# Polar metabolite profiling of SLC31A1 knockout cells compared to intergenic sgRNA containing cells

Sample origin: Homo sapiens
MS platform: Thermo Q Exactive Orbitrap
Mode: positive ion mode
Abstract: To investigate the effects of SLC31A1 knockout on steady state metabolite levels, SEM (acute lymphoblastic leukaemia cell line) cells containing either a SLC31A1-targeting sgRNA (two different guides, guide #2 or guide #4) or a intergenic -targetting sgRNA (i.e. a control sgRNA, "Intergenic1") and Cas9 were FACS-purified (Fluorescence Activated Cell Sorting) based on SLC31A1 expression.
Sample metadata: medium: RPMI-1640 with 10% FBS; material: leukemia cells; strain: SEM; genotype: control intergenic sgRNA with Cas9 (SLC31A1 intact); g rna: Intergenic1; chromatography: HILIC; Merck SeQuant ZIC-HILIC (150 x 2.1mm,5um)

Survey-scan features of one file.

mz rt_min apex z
397.140 3.48 2.3e5 -
211.088 3.50 1.1e6 -
238.071 3.50 7.4e5 -
169.061 3.50 6.4e5 -
142.620 3.50 4.0e5 -
241.118 3.50 3.6e5 -
210.092 3.50 2.6e5 -
110.071 3.50 2.4e5 -
175.067 3.50 2.3e5 -
289.065 3.52 1.5e6 -
109.076 3.52 1.1e6 -
483.908 3.52 4.1e5 -
223.071 3.52 3.2e5 -
329.043 3.52 2.8e5 -
114.068 3.53 1.4e6 -
210.080 3.53 1.2e6 -
132.065 3.53 1.1e6 -
185.106 3.53 1.1e6 -
192.081 3.53 9.3e5 -
154.074 3.53 9.3e5 -
218.066 3.53 3.8e5 -
912.845 3.53 3.0e5 -
185.076 3.55 6.9e5 -
217.118 3.55 5.7e5 -
271.109 3.55 3.8e5 -
278.145 3.55 3.5e5 -
113.057 3.55 2.6e5 -
139.058 3.55 2.5e5 -
128.084 3.55 2.5e5 -
268.118 3.55 2.2e5 -
288.069 3.57 3.1e5 -
150.066 3.57 3.0e5 -
113.038 3.59 1.2e6 -
109.076 3.59 9.2e5 -
305.141 3.59 5.2e5 -
662.020 3.59 4.6e5 -
175.054 3.59 3.9e5 -
134.060 3.59 3.4e5 -
183.065 3.59 2.3e5 -
185.079 3.61 7.2e5 -
